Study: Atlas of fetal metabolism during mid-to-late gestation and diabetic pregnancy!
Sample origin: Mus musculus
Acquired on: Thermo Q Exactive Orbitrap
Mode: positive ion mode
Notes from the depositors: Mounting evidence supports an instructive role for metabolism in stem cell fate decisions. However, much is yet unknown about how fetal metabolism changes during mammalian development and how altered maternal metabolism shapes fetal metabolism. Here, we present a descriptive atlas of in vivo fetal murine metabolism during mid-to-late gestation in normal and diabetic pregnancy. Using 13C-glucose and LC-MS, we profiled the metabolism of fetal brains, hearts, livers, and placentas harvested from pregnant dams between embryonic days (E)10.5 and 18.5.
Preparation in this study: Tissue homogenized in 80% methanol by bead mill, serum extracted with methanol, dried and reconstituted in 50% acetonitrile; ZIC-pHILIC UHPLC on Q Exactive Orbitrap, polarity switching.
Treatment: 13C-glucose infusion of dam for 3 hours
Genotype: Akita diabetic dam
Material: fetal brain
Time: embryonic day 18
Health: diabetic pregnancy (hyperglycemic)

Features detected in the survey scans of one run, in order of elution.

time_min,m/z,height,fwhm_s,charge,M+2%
5.04,224.128,1.8e4,165,-,-
5.09,150.079,1.6e5,13,-,-
5.09,372.150,1.5e5,29,1,-
5.09,308.159,5.4e4,19,-,-
5.09,106.050,3.1e4,32,-,-
5.09,129.066,2.5e4,59,-,-
5.09,196.080,2.3e4,85,-,-
5.09,206.066,2.2e4,203,-,-
5.09,354.132,2.0e4,19,-,-
5.15,192.159,1.0e5,13,-,-
5.15,146.081,8.3e4,25,-,-
5.15,132.081,8.3e4,60,-,-
5.15,132.065,6.9e4,28,-,-
5.15,191.055,6.9e4,25,-,-
5.15,206.094,6.0e4,25,-,-
5.15,218.113,5.2e4,50,-,-
5.15,261.084,4.9e4,19,-,-
5.15,138.073,4.9e4,19,-,-
5.15,443.228,4.4e4,22,-,-
5.15,261.180,4.0e4,25,-,-
5.15,182.048,3.3e4,22,-,-
5.15,509.115,3.3e4,16,-,-
5.15,310.175,2.8e4,51,-,-
5.15,118.107,2.3e4,31,-,-
5.15,171.137,2.2e4,44,-,-
5.15,257.124,1.9e4,22,-,-
5.15,308.144,1.8e4,13,-,-
5.15,231.170,1.6e4,19,-,-
5.20,213.123,1.4e5,79,1,-
5.20,245.160,1.2e5,28,-,-
5.20,205.018,8.4e4,22,-,-
5.20,258.108,7.9e4,25,-,-
5.20,327.007,7.7e4,38,-,-
5.20,232.117,7.2e4,28,-,-
5.20,200.976,6.8e4,22,-,-
5.20,199.063,5.9e4,25,-,-
5.20,147.076,5.9e4,31,-,-
5.20,428.079,4.1e4,13,-,-
5.20,382.199,4.0e4,60,-,-
5.20,431.064,3.9e4,22,-,-
5.20,205.118,3.7e4,57,-,-
5.20,201.086,3.2e4,41,-,-
5.20,512.098,3.0e4,19,-,-
5.20,201.125,2.9e4,19,-,-
5.20,295.128,2.8e4,28,-,-
5.20,406.181,2.5e4,31,-,-
5.25,279.029,1.1e5,22,-,-
5.25,239.007,1.1e5,22,-,-
5.25,371.157,9.2e4,22,-,-
5.25,445.060,9.1e4,25,-,-
5.25,261.144,7.7e4,28,-,-
5.25,483.118,6.7e4,19,-,-
5.25,301.011,6.3e4,28,-,-
5.25,645.105,6.1e4,22,-,-
5.25,232.094,5.2e4,16,-,-
5.25,119.070,4.7e4,22,-,-
5.25,266.102,3.9e4,22,-,-
5.25,527.051,3.9e4,22,-,-
5.25,412.139,3.6e4,16,-,-
5.25,111.055,3.5e4,136,-,-
5.25,509.041,3.4e4,19,-,-
5.25,656.147,3.2e4,25,-,-
5.25,197.058,3.2e4,22,-,-
5.25,382.092,2.9e4,16,-,-
5.25,237.196,2.8e4,283,-,-
5.25,162.022,2.5e4,41,-,-
5.25,100.112,2.3e4,197,-,-
5.25,82.989,2.3e4,22,-,-
5.25,426.186,2.1e4,19,-,-
5.25,227.069,2.1e4,31,-,-
5.25,461.034,2.0e4,13,-,-
5.25,301.150,1.9e4,28,-,-
5.25,467.042,1.9e4,25,-,-
5.25,230.113,1.8e4,25,-,-
5.25,667.086,1.7e4,19,-,-
5.25,180.159,1.4e4,60,-,-
5.25,189.148,1.4e4,44,-,-
5.31,512.172,1.3e5,19,1,-
5.31,212.178,1.2e5,28,-,-
5.31,212.062,1.2e5,19,-,-
5.31,348.141,1.1e5,16,-,-
5.31,322.052,5.5e4,22,-,-
5.31,423.182,5.1e4,225,-,-
5.31,201.021,4.7e4,22,-,-
5.31,276.195,4.4e4,69,-,-
5.31,244.195,4.4e4,22,-,-
5.31,244.052,4.1e4,25,-,-
5.31,244.075,3.8e4,22,-,-
5.31,138.097,3.8e4,31,-,-
5.31,287.015,3.6e4,16,-,-
5.31,138.036,3.5e4,28,-,-
5.31,452.122,3.4e4,13,-,-
5.31,168.069,3.4e4,142,-,-
5.31,380.130,3.4e4,25,-,-
5.31,538.095,3.4e4,31,-,-
5.31,235.117,3.3e4,63,-,-
5.31,501.055,3.3e4,22,-,-
5.31,212.136,3.2e4,37,-,-
5.31,404.984,3.2e4,38,-,-
5.31,450.094,2.4e4,16,-,-
5.31,230.102,2.2e4,16,-,-
5.31,325.160,2.0e4,31,-,-
5.31,249.030,1.9e4,19,-,-
5.31,177.112,1.8e4,22,-,-
5.31,186.123,1.8e4,139,-,-
5.31,104.059,1.6e4,34,-,-
5.36,224.112,1.9e5,25,-,-
5.36,222.097,1.7e5,34,1,-
5.36,217.154,1.3e5,22,-,-
5.36,204.086,1.1e5,37,-,-
5.36,212.105,1.0e5,50,-,-
5.36,256.165,1.0e5,41,-,-
5.36,220.117,1.0e5,13,-,-
5.36,245.016,8.5e4,35,-,-
5.36,162.112,8.0e4,25,-,-
5.36,212.111,7.7e4,28,-,-
5.36,448.181,7.6e4,19,1,-
5.36,466.118,7.2e4,19,-,-
5.36,192.050,7.0e4,41,-,-
5.36,158.044,6.3e4,22,-,-
5.36,188.128,5.4e4,31,-,-
5.36,260.069,5.3e4,22,-,-
5.36,154.044,4.1e4,152,-,-
5.36,201.159,4.0e4,22,-,-
5.36,359.184,3.9e4,25,-,-
5.36,215.139,3.8e4,66,-,-
5.36,348.066,3.5e4,25,-,-
5.36,238.128,3.2e4,22,-,-
5.36,216.097,3.0e4,16,-,-
5.36,278.134,3.0e4,13,-,-
5.36,186.076,2.9e4,34,-,-
5.36,380.190,2.4e4,136,-,-
5.36,112.038,2.0e4,22,-,-
5.36,151.086,1.6e4,31,-,-
5.36,146.027,1.6e4,34,-,-
5.36,112.046,1.5e4,16,-,-
5.36,249.108,1.5e4,16,-,-
5.36,172.110,1.4e4,22,-,-
5.36,169.122,1.3e4,34,-,-
5.41,212.012,1.5e5,38,-,-
5.41,238.074,1.2e5,25,-,-
5.41,244.079,6.9e4,31,-,-
5.41,245.089,6.5e4,28,-,-
5.41,243.992,6.0e4,28,-,-
5.41,396.107,5.8e4,16,-,-
5.41,244.191,4.9e4,25,-,-
5.41,292.149,4.8e4,28,-,-
5.41,312.164,4.5e4,16,-,-
5.41,244.082,3.7e4,19,-,-
5.41,203.102,3.7e4,50,-,-
5.41,212.116,3.4e4,56,-,-
5.41,212.139,3.1e4,19,-,-
5.41,197.053,2.7e4,25,-,-
5.41,246.133,2.6e4,44,-,-
5.41,386.166,2.5e4,16,-,-
5.41,391.181,2.5e4,19,-,-
5.41,616.071,2.1e4,25,-,-
5.41,247.128,1.9e4,19,-,-
5.41,282.083,1.6e4,16,-,-
5.41,226.107,1.6e4,34,-,-
5.41,347.155,1.5e4,25,-,-
5.41,147.101,1.4e4,22,-,-
5.46,212.129,1.5e5,28,-,-
5.46,212.086,1.1e5,34,-,-
5.46,212.058,1.0e5,44,-,-
5.46,356.217,1.0e5,25,-,-
5.46,130.102,9.9e4,9,-,-
5.46,130.068,7.1e4,19,-,-
5.46,378.132,5.6e4,28,-,-
5.46,398.166,5.1e4,16,-,-
5.46,339.175,4.9e4,22,-,-
5.46,422.104,4.2e4,12,-,-
5.46,212.052,3.8e4,47,-,-
5.46,172.037,2.5e4,19,-,-
5.46,500.295,2.4e4,16,-,-
5.46,112.064,2.3e4,19,-,-
5.46,113.048,2.2e4,22,-,-
5.46,435.207,2.1e4,25,-,-
5.46,81.045,1.8e4,31,-,-
5.46,104.099,1.8e4,25,-,-
5.46,188.091,1.7e4,34,-,-
5.46,134.134,1.5e4,25,-,-
5.51,130.046,1.5e5,12,-,-
5.51,118.083,1.2e5,22,-,-
5.51,217.068,5.8e4,31,-,-
5.51,155.010,4.7e4,25,-,-
5.51,177.087,4.3e4,22,-,-
5.51,334.175,3.7e4,16,-,-
5.51,244.110,3.0e4,34,-,-
5.51,196.096,3.0e4,25,-,-
5.51,252.086,2.9e4,19,-,-
5.51,164.074,2.6e4,31,-,-
5.51,272.089,2.5e4,16,-,-
5.51,288.202,2.4e4,34,-,-
5.51,436.191,2.3e4,12,-,-
5.51,198.123,2.0e4,28,-,-
5.51,353.191,1.9e4,41,-,-
5.51,104.083,1.7e4,12,-,-
5.51,452.320,1.6e4,13,-,-
5.57,130.103,1.9e5,25,-,-
